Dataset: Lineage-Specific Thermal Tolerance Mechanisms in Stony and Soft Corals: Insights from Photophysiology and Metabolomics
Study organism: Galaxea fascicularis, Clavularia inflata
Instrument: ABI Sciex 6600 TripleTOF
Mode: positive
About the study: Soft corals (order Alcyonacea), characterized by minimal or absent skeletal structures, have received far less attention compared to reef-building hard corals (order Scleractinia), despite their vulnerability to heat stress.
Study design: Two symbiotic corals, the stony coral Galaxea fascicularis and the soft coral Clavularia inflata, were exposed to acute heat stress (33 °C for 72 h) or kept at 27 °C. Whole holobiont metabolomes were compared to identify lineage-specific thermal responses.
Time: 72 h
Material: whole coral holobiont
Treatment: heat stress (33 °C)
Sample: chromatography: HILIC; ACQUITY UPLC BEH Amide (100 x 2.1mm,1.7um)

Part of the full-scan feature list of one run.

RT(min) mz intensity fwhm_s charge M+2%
0.72 165.114 2.4e6 99 - -
0.72 413.193 1.9e6 11 - -
0.72 185.082 1.8e6 36 - -
0.72 771.408 1.8e6 7 - -
0.72 403.260 1.8e6 7 - -
0.72 402.395 1.8e6 3 - -
0.72 85.051 1.8e6 94 - -
0.72 294.243 1.4e6 9 - -
0.72 343.114 1.2e6 5 - -
0.73 533.345 6.0e6 8 - -
0.73 320.257 2.5e6 9 - -
0.73 177.114 2.5e6 82 - -
0.74 433.270 3.3e6 9 - -
0.74 374.363 3.2e6 5 - -
0.74 461.266 1.7e6 7 - -
0.74 391.284 1.0e6 20 - -
0.76 300.290 1.1e7 5 1 -
0.76 261.108 1.4e6 5 - -
0.77 111.055 5.0e6 9 - -
0.77 114.091 2.6e6 14 - -
0.77 498.323 1.3e6 3 - -
0.78 386.399 8.3e6 6 1 -
0.78 400.415 4.3e6 7 1 -
0.78 161.082 3.3e6 80 - -
0.78 140.093 2.1e6 75 - -
0.78 526.301 2.0e6 4 - -
0.78 444.275 1.2e6 7 - -
0.78 226.108 1.2e6 71 - -
0.78 244.118 1.2e6 5 - -
0.78 228.124 1.0e6 4 - -
0.79 126.078 8.2e6 40 - -
0.79 346.332 4.6e6 5 - -
0.79 328.321 2.6e6 5 - -
0.79 370.368 1.9e6 5 - -
0.79 746.594 1.8e6 4 - -
0.79 190.109 1.8e6 82 - -
0.79 394.161 1.8e6 3 - -
0.79 214.109 1.7e6 61 - -
0.79 830.593 1.5e6 7 - -
0.79 460.269 1.4e6 26 - -
0.79 732.578 1.4e6 5 - -
0.79 215.129 1.0e6 5 - -
0.79 147.067 9.9e5 3 - -
0.80 630.480 2.4e6 4 - -
0.80 840.560 1.5e6 3 - -
0.80 661.484 1.4e6 3 - -
0.81 817.486 6.1e6 6 - -
0.81 611.287 3.3e6 3 - -
0.81 833.574 2.7e6 16 1 -
0.81 433.309 1.8e6 3 - -
0.81 841.561 1.3e6 3 - -
0.81 357.243 1.1e6 3 - -
0.81 165.102 1.1e6 9 - -
0.81 175.087 1.1e6 4 - -
0.82 438.358 1.1e7 5 1 -
0.82 458.363 1.0e7 6 1 -
0.82 538.375 7.5e6 4 1 -
0.82 819.501 5.5e6 7 1 -
0.82 615.440 2.8e6 4 - -
0.82 617.457 2.0e6 5 - -
0.82 454.124 1.6e6 3 - -
0.82 493.279 1.6e6 11 - -
0.82 377.251 1.3e6 7 - -
0.82 361.275 1.1e6 7 - -
0.83 257.190 1.0e7 5 1 -
0.83 793.485 9.2e6 4 1 -
0.83 241.195 8.3e6 4 - -
0.83 259.206 8.2e6 4 1 -
0.83 589.426 6.9e6 4 - -
0.83 591.441 6.5e6 3 - -
0.83 613.482 6.4e6 3 1 -
0.83 239.180 6.1e6 5 - -
0.83 353.269 5.4e6 3 - -
0.83 590.428 4.5e6 5 - -
0.83 309.243 3.8e6 4 - -
0.83 87.391 3.4e6 3 - -
0.83 807.443 3.2e6 5 - -
0.83 800.531 3.0e6 3 - -
0.83 615.498 2.4e6 3 - -
0.83 593.456 2.4e6 3 - -
0.83 351.253 2.4e6 4 - -
0.83 809.456 2.0e6 4 - -
0.83 261.221 1.9e6 7 - -
0.83 235.169 1.3e6 7 - -
0.83 495.295 1.2e6 5 - -
0.84 319.227 8.0e6 5 - -
0.84 313.274 7.3e6 3 - -
0.84 311.258 4.2e6 3 - -
0.84 585.452 4.0e6 3 - -
0.84 493.245 2.0e6 3 - -
0.84 341.210 1.9e6 4 - -
0.84 525.358 1.6e6 5 - -
0.84 129.066 1.6e6 29 - -
0.84 136.112 1.5e6 68 - -
0.84 414.322 1.3e6 3 - -
0.85 160.097 6.0e6 9 - -
0.85 423.309 2.6e6 3 - -
0.85 426.322 2.4e6 4 - -
0.85 474.358 1.4e6 9 - -
0.87 392.243 9.6e6 4 1 -
0.87 510.380 9.6e6 3 1 -
0.87 362.327 8.1e6 7 1 -
0.87 332.258 7.4e6 3 - -
0.87 375.290 5.3e6 5 - -
0.87 409.331 5.2e6 4 - -
0.87 277.216 4.3e6 5 - -
0.87 335.222 3.8e6 4 - -
0.87 428.338 3.5e6 3 - -
0.87 603.405 2.9e6 3 - -
0.87 99.092 2.0e6 69 - -
0.87 427.259 1.7e6 7 - -
0.87 268.300 1.4e6 6 - -
0.87 287.201 1.2e6 7 - -
0.88 307.227 9.2e6 3 - -
0.88 397.295 6.5e6 3 - -
0.88 331.300 5.4e6 3 - -
0.88 349.310 5.0e6 4 - -
0.88 417.298 4.6e6 4 - -
0.88 279.232 4.1e6 5 - -
0.88 254.129 4.0e6 26 - -
0.88 390.264 3.9e6 3 1 -
0.88 325.237 3.4e6 3 - -
0.88 422.303 3.2e6 7 - -
0.88 289.216 3.2e6 3 - -
0.88 844.520 2.6e6 3 - -
0.88 633.416 1.3e6 3 - -
0.88 177.127 1.3e6 9 - -
0.88 274.254 9.1e5 3 - -
0.89 393.300 1.0e7 5 1 -
0.89 405.277 8.0e6 8 1 -
0.89 155.010 4.7e6 8 - -
0.89 846.536 2.2e6 3 - -
0.89 347.222 1.4e6 8 - -
0.89 165.127 1.1e6 5 - -
0.89 343.227 1.0e6 7 - -
0.90 363.289 8.2e6 5 1 -
0.90 605.421 6.1e6 5 1 -
0.90 249.185 5.3e6 5 - -
0.90 818.504 4.9e6 3 - -
0.90 277.227 3.9e6 3 - -
0.90 631.436 3.6e6 5 1 -
0.90 196.170 2.8e6 3 - -
0.90 820.519 2.8e6 3 - -
0.90 261.108 2.6e6 3 - -
0.90 137.060 2.3e6 5 - -
0.90 207.124 1.6e6 18 - -
0.90 195.138 1.5e6 6 - -
0.90 444.275 1.1e6 3 - -
0.90 387.252 1.0e6 10 - -
0.91 347.258 7.7e6 8 1 18
0.91 406.259 5.6e6 7 1 -
0.91 588.411 4.2e6 3 - -
0.91 179.143 4.1e6 8 - -
0.91 405.261 3.8e6 4 - -
0.91 574.432 3.6e6 9 1 -
0.91 231.174 2.7e6 5 - -
0.91 72.081 1.8e6 44 - -
0.91 291.196 1.7e6 14 - -
0.91 319.263 1.6e6 3 - -
0.91 379.284 1.3e6 9 - -
0.91 268.145 1.3e6 22 - -
0.91 309.206 1.2e6 3 - -
0.91 807.467 1.1e6 3 - -
0.92 293.211 6.9e6 7 1 -
0.92 476.301 2.9e6 5 1 -
0.92 158.118 2.5e6 5 - -
0.92 423.326 2.3e6 4 - -
0.92 560.416 1.6e6 11 - -
0.92 468.369 1.2e6 3 - -
0.92 229.121 9.4e5 18 - -
0.93 321.279 8.1e6 7 1 -
0.93 303.268 6.4e6 7 1 -
0.93 389.266 5.6e6 7 - -
0.93 174.987 3.1e6 12 - -
0.93 140.107 3.0e6 97 - -
0.93 441.227 2.7e6 3 - -
0.93 343.114 1.9e6 3 - -
0.93 956.556 1.7e6 8 - -
0.93 98.097 1.5e6 54 - -
0.93 526.301 9.6e5 8 - -
0.93 162.969 9.5e5 5 - -
0.93 189.002 9.3e5 9 - -
0.93 191.000 8.8e5 8 - -
0.94 272.201 8.6e6 7 1 -
0.94 251.201 4.4e6 7 1 -
0.94 516.426 4.3e6 4 1 -
0.94 568.383 4.1e6 12 - -
0.95 369.264 6.4e6 5 1 -
0.95 293.284 2.1e6 7 - -
0.95 273.185 1.4e6 17 - -
0.95 425.339 1.2e6 6 - -
0.95 191.154 1.1e6 9 - -
0.95 421.293 9.1e5 4 - -
0.96 395.145 2.9e6 4 - -
0.96 502.411 2.6e6 4 - -
0.96 640.440 2.0e6 4 - -
0.96 90.055 1.2e6 3 - -
0.96 137.096 9.9e5 5 - -
0.96 551.374 9.5e5 11 - -
0.96 580.191 9.4e5 7 - -
